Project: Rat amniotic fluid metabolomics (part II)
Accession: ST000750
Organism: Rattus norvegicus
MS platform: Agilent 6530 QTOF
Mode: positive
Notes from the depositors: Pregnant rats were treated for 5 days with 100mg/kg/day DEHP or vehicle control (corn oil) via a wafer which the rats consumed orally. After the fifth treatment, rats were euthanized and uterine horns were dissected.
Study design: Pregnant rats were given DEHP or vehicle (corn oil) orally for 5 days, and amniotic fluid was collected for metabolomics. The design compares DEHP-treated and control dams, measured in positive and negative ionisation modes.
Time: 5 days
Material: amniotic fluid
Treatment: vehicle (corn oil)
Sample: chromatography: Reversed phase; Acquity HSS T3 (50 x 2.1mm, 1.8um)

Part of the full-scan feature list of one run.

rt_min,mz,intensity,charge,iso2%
22.48,382.263,2.3e3,-,-
22.48,181.622,2.9e3,-,-
22.48,340.220,2.9e3,-,-
22.49,341.182,1.2e4,1,-
22.49,303.234,8.7e3,-,-
22.49,171.096,5.7e3,-,-
22.49,168.122,3.6e3,-,-
22.49,359.156,3.5e3,-,-
22.49,679.419,3.3e3,1,-
22.49,677.478,2.9e3,1,-
22.49,494.566,2.5e3,-,-
22.50,333.243,7.2e3,1,-
22.50,127.981,5.2e3,-,-
22.50,188.978,4.1e3,-,-
22.50,383.259,3.1e3,-,-
22.50,566.320,2.9e3,-,-
22.50,280.260,2.4e3,-,-
22.51,317.181,9.2e3,-,-
22.51,570.352,9.1e3,1,-
22.51,283.264,6.2e3,-,-
22.51,292.260,3.3e3,-,-
22.51,487.353,3.1e3,-,-
22.51,159.093,3.1e3,-,-
22.51,353.703,2.7e3,-,-
22.51,168.016,2.2e3,-,-
22.52,293.663,1.3e4,2,-
22.52,548.371,1.1e4,1,-
22.52,354.409,1.1e4,1,-
22.52,182.979,5.1e3,-,-
22.52,186.118,4.6e3,-,-
22.52,214.917,4.0e3,-,-
22.52,335.154,4.0e3,-,-
22.52,481.354,3.5e3,-,-
22.52,302.645,3.0e3,-,-
22.52,440.313,2.7e3,-,-
22.52,531.374,2.5e3,-,-
22.52,156.986,2.2e3,-,-
22.53,376.318,6.4e3,-,-
22.53,158.012,5.8e3,-,-
22.53,185.110,5.6e3,-,-
22.53,305.019,2.2e3,-,-
22.53,227.143,2.2e3,-,-
22.53,687.551,2.1e3,-,-
22.53,311.255,1.3e4,1,-
22.53,97.971,3.3e3,-,-
22.53,506.348,2.9e3,-,-
22.53,352.695,2.5e3,-,-
22.53,100.961,2.1e3,-,-
22.54,206.632,1.1e4,2,-
22.54,213.640,1.1e4,-,-
22.54,413.274,3.6e3,-,-
22.55,251.635,9.7e3,2,-
22.55,193.126,4.9e3,-,-
22.55,486.299,4.1e3,-,-
22.55,413.267,3.5e3,-,-
22.55,385.273,2.8e3,-,-
22.56,464.317,1.4e4,1,-
22.56,260.643,9.5e3,-,-
22.56,348.288,5.5e3,-,-
22.56,672.575,4.6e3,1,-
22.56,449.363,3.1e3,-,-
22.56,349.271,3.1e3,-,-
22.56,415.278,2.9e3,-,-
22.56,543.345,2.9e3,-,-
22.56,360.320,2.7e3,-,-
22.56,384.331,2.2e3,-,-
22.56,447.804,2.1e3,2,-
22.57,352.181,1.3e4,-,-
22.57,704.449,1.3e4,1,15
22.57,334.209,1.2e4,-,-
22.57,672.422,8.8e3,1,15
22.57,610.577,7.8e3,1,-
22.57,408.774,4.1e3,2,-
22.57,517.366,2.3e3,-,-
22.57,614.341,2.3e3,-,-
22.58,650.440,1.2e4,1,12
22.58,360.711,1.2e4,1,-
22.58,344.697,4.2e3,-,-
22.58,214.141,3.5e3,-,-
22.58,497.343,3.3e3,-,-
22.58,515.358,3.0e3,-,-
22.58,57.070,2.1e3,-,-
22.58,531.386,1.4e4,-,-
22.58,575.414,1.0e4,1,-
22.58,361.218,5.4e3,-,-
22.58,409.270,3.1e3,2,-
22.59,636.593,1.1e4,1,-
22.59,619.440,9.0e3,-,-
22.59,357.242,8.6e3,-,-
22.59,522.598,6.8e3,1,-
22.59,323.244,5.3e3,-,-
22.59,707.489,4.6e3,1,-
22.59,340.199,4.3e3,-,-
22.59,431.280,4.0e3,-,-
22.59,751.519,3.4e3,-,-
22.59,535.389,2.3e3,-,-
22.60,530.359,1.4e4,-,-
22.60,322.208,1.2e4,-,-
22.60,620.373,1.2e4,1,-
22.60,181.130,9.8e3,2,-
22.60,281.179,9.8e3,-,-
22.60,415.246,7.5e3,1,-
22.60,205.632,6.4e3,-,-
22.60,320.235,3.8e3,-,-
22.60,281.245,3.2e3,-,-
22.60,479.338,2.7e3,-,-
22.60,395.263,2.7e3,-,-
22.60,327.337,2.7e3,-,-
22.60,327.658,2.4e3,-,-
22.60,563.550,2.1e3,-,-
22.61,255.214,7.1e3,-,-
22.61,333.245,7.0e3,-,-
22.61,662.607,6.7e3,1,-
22.61,309.215,4.0e3,-,-
22.61,95.085,4.0e3,-,-
22.61,371.250,3.9e3,-,-
22.61,288.243,3.9e3,-,-
22.61,297.648,3.7e3,-,-
22.61,638.403,3.5e3,-,-
22.61,285.220,3.3e3,-,-
22.61,161.609,2.8e3,-,-
22.61,429.308,2.6e3,-,-
22.61,169.992,2.5e3,-,-
22.61,295.195,2.4e3,-,-
22.61,385.248,2.4e3,-,-
22.61,227.147,2.2e3,-,-
22.61,660.400,2.1e3,-,-
22.62,403.281,9.7e3,-,-
22.62,671.575,9.5e3,-,-
22.62,338.677,3.8e3,-,-
22.62,735.520,3.4e3,1,-
22.63,559.386,4.1e3,-,-
22.63,214.143,3.6e3,-,-
22.63,422.296,7.6e3,1,-
22.63,427.283,5.0e3,-,-
22.63,560.390,2.6e3,-,-
22.64,614.343,1.1e4,-,-
22.64,454.808,7.8e3,2,-
22.64,606.317,4.8e3,-,-
22.64,290.147,4.7e3,-,-
22.64,730.461,4.5e3,1,-
22.64,541.304,3.8e3,-,-
22.64,310.646,3.4e3,-,-
22.64,566.319,2.2e3,-,-
22.64,431.787,2.2e3,-,-
22.65,554.337,1.2e4,-,-
22.65,291.648,1.0e4,-,-
22.65,626.299,7.9e3,-,-
22.65,604.314,7.8e3,-,-
22.65,619.294,5.4e3,-,-
22.65,375.215,5.3e3,-,-
22.65,545.349,4.0e3,-,-
22.65,628.300,4.0e3,-,-
22.65,795.494,3.4e3,-,-
22.65,564.325,3.1e3,-,-
22.65,572.331,3.0e3,-,-
22.65,531.810,2.7e3,-,-
22.65,568.343,2.5e3,-,-
22.65,572.823,2.2e3,-,-
22.66,638.606,9.1e3,1,-
22.66,312.159,6.0e3,-,-
22.66,533.329,2.8e3,-,-
22.66,727.442,2.6e3,-,-
22.66,597.372,2.5e3,-,-
22.66,592.363,2.4e3,-,-
22.66,600.299,2.2e3,-,-
22.67,676.419,1.2e4,-,-
22.67,896.572,1.1e4,1,-
22.67,622.403,7.4e3,-,-
22.67,574.384,4.5e3,-,-
22.67,588.877,3.8e3,-,-
22.67,706.419,2.3e3,-,-
22.67,437.789,2.3e3,2,-
22.68,550.626,1.2e4,1,-
22.68,311.234,8.4e3,-,-
22.68,464.315,7.6e3,-,-
22.68,664.622,7.3e3,1,-
22.68,424.171,6.6e3,-,-
22.68,378.166,5.7e3,-,-
22.68,690.460,5.0e3,1,-
22.68,346.273,4.6e3,-,-
22.68,185.105,4.5e3,-,-
22.68,735.408,3.5e3,-,-
22.68,162.106,3.2e3,-,-
22.68,285.115,2.9e3,-,-
22.68,494.798,2.5e3,-,-
22.68,149.060,2.1e3,-,-
22.68,513.351,2.1e3,-,-
22.68,561.408,7.0e3,-,-
22.68,723.479,6.0e3,-,-
22.68,459.806,3.9e3,-,-
22.68,616.873,3.8e3,-,-
22.68,130.054,3.2e3,-,-
22.68,517.370,3.1e3,-,-
22.68,123.044,2.8e3,-,-
22.68,636.447,2.4e3,-,-
22.68,577.382,2.2e3,-,-
22.68,269.222,2.1e3,-,-
22.69,335.255,1.3e4,-,-
22.69,350.236,5.3e3,-,-
